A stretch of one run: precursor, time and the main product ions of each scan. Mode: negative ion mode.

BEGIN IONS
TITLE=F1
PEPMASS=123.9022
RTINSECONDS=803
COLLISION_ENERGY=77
123.902 999
48.981 30
67.670 29
92.818 29
70.553 28
END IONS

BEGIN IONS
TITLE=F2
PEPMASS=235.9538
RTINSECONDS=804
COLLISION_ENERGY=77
59.014 999
155.989 514
223.953 442
83.965 420
END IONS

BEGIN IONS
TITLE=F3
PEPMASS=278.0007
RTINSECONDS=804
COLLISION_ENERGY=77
82.429 999
55.009 961
71.437 891
90.344 874
75.024 803
END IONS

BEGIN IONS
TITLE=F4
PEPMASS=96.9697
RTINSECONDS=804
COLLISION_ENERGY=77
78.959 999
96.970 388
79.957 249
76.971 21
END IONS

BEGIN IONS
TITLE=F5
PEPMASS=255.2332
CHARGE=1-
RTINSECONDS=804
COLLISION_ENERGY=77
255.233 999
145.638 52
END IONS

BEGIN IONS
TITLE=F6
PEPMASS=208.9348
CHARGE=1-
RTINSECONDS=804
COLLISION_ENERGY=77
162.485 999
48.014 980
END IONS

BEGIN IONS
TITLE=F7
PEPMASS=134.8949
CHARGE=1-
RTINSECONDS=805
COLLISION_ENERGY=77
134.895 999
99.926 100
74.064 10
END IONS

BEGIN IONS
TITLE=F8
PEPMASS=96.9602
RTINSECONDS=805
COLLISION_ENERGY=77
96.960 999
78.959 701
79.958 262
85.944 16
END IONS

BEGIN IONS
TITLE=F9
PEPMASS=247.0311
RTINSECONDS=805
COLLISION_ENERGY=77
124.020 999
77.011 771
232.170 310
203.834 304
64.953 286
128.144 273
END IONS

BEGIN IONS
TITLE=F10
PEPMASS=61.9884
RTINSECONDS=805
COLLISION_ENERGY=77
61.988 999
45.994 62
END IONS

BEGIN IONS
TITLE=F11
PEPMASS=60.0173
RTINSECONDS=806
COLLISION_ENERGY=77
60.017 999
END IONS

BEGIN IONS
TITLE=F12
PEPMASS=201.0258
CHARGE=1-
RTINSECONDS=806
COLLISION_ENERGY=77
59.014 999
124.159 55
END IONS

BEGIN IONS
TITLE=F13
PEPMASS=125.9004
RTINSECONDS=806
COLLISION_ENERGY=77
125.900 999
55.055 44
72.958 41
83.806 41
66.590 40
END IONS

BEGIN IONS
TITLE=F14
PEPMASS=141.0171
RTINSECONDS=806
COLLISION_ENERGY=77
59.014 999
END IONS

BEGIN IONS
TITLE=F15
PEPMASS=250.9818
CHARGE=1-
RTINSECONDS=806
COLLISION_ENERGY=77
188.986 999
103.369 531
93.372 527
66.518 520
END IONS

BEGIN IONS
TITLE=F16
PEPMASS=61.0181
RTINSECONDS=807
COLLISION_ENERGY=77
61.018 999
END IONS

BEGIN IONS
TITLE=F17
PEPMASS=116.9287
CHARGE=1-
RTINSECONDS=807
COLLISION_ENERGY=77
116.929 999
99.926 405
73.030 103
57.888 13
END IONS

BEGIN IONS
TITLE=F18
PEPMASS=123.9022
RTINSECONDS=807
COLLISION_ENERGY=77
123.902 999
94.030 46
68.951 30
END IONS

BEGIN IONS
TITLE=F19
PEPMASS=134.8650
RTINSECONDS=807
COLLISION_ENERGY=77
134.866 999
99.926 566
END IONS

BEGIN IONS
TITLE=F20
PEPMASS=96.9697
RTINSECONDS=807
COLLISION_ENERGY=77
79.957 999
78.959 644
76.970 22
END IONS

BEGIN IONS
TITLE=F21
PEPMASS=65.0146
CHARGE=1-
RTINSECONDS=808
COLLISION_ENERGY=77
65.015 999
43.034 48
END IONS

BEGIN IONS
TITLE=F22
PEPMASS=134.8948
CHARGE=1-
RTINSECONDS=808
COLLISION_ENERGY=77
134.895 999
99.926 125
51.921 6
END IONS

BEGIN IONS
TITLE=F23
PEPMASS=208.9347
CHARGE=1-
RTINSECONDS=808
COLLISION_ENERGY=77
56.100 999
94.055 887
179.584 857
176.220 789
111.504 740
129.461 715
END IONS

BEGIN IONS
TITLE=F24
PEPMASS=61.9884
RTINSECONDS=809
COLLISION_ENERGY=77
61.988 999
45.994 68
END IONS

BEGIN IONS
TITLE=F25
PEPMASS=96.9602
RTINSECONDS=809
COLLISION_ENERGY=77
96.960 999
79.957 229
78.959 80
END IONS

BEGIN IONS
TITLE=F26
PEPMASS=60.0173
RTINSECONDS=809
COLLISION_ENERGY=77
60.017 999
END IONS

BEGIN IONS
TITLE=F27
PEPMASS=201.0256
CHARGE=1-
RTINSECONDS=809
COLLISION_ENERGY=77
59.014 999
152.230 59
END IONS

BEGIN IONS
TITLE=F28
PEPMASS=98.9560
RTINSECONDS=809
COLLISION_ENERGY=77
98.956 999
81.953 298
59.014 75
81.962 59
END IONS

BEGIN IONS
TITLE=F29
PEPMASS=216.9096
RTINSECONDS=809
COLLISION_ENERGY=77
96.960 999
59.014 443
174.993 170
79.958 136
199.852 118
116.929 91
198.217 62
74.874 60
151.069 58
END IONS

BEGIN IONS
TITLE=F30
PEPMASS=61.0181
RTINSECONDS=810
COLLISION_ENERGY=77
61.018 999
END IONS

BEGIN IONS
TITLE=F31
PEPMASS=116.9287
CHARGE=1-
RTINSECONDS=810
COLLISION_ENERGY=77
116.929 999
99.926 282
73.030 81
41.031 10
93.052 10
57.894 10
END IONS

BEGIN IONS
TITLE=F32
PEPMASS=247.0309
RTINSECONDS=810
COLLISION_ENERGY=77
77.011 999
124.021 784
205.151 331
64.953 316
114.851 275
END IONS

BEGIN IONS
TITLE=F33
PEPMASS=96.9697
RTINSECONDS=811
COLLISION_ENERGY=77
79.958 999
78.959 826
END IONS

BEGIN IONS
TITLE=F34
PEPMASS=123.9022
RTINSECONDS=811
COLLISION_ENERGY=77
123.902 999
46.028 37
45.984 30
55.931 26
47.024 26
END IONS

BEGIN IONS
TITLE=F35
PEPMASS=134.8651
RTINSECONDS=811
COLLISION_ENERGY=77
134.866 999
99.926 454
129.869 29
63.996 28
END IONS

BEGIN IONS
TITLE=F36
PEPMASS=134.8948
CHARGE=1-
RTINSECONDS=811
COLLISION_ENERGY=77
134.895 999
99.926 126
80.964 8
105.868 6
END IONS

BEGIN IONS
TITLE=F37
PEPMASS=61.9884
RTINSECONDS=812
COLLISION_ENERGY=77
61.988 999
45.994 69
END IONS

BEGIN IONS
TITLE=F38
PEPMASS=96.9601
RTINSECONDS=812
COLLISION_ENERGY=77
96.960 999
78.959 330
79.958 245
76.970 13
END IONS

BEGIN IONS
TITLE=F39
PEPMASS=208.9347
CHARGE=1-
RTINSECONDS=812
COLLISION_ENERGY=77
52.783 999
119.851 826
END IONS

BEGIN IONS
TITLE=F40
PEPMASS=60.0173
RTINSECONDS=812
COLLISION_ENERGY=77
60.017 999
END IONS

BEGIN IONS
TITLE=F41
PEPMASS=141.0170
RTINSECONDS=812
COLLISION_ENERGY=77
59.014 999
END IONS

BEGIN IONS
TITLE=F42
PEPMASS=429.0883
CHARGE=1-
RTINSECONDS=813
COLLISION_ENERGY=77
128.035 999
304.060 708
160.007 639
96.037 565
192.040 537
END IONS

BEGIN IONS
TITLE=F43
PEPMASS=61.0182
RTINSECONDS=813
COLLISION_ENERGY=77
61.018 999
END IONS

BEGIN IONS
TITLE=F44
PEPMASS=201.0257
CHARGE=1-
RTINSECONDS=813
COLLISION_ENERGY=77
59.014 999
157.037 66
201.026 54
47.928 43
103.951 42
END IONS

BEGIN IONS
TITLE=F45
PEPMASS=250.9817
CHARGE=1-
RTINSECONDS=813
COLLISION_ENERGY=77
70.602 999
56.809 989
198.915 981
199.076 934
62.428 856
END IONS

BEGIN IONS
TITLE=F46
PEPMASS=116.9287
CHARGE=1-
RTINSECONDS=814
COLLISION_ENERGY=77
116.929 999
99.926 287
73.030 85
65.034 11
END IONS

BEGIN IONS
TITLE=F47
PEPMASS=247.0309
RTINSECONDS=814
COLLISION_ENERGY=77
77.011 999
124.020 878
64.953 521
135.164 424
229.949 407
52.051 397
109.959 359
END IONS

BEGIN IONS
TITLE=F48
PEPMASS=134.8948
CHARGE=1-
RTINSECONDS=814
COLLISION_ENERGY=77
134.895 999
99.926 125
END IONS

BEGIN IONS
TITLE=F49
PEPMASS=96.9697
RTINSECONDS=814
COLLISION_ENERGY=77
78.959 999
79.957 495
96.970 302
76.970 40
64.060 25
END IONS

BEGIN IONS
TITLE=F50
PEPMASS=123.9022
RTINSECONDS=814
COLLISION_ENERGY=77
123.902 999
94.030 31
41.468 27
76.519 26
END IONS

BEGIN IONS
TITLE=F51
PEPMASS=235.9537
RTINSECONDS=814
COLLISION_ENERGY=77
59.014 999
103.364 475
143.292 446
181.965 404
END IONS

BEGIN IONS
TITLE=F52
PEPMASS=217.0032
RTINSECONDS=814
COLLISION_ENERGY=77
59.014 999
96.961 277
82.250 116
72.046 116
END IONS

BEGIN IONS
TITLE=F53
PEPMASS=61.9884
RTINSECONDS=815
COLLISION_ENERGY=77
61.988 999
45.994 60
END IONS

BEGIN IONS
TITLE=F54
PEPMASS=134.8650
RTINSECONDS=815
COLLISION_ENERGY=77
134.866 999
99.926 392
52.116 39
43.365 36
53.687 35
66.159 33
END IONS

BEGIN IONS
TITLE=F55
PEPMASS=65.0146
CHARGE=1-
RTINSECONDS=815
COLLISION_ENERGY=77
65.015 999
65.355 54
END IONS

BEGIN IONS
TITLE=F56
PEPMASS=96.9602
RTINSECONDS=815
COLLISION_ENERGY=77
96.960 999
78.959 524
79.957 208
47.909 13
END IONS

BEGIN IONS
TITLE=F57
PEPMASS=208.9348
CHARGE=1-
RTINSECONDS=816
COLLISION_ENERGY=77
125.098 999
63.636 981
97.423 945
136.581 927
END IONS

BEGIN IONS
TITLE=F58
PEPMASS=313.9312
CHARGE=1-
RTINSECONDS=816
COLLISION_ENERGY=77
61.989 999
181.414 140
53.482 139
63.890 139
69.728 135
78.593 134
228.311 134
65.474 131
129.623 129
END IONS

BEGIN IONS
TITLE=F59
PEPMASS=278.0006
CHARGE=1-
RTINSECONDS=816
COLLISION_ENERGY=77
61.989 999
54.164 782
92.130 771
236.881 719
91.191 704
199.437 683
END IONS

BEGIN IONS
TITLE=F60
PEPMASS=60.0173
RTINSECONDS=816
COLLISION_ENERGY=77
60.017 999
END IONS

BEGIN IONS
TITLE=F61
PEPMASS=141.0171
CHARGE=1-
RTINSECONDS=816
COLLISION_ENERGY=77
59.014 999
END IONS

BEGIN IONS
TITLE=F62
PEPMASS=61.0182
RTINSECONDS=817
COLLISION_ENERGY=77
61.018 999
END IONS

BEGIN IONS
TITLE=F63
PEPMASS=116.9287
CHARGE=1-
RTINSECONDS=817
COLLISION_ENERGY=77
116.929 999
99.926 372
73.030 99
90.009 14
END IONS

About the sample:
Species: Escherichia coli
Acquired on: Thermo Orbitrap Exploris 240
This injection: time: 0 h; dose: 4x MIC; material: bacterial cell pellet; strain: clinical isolate
Data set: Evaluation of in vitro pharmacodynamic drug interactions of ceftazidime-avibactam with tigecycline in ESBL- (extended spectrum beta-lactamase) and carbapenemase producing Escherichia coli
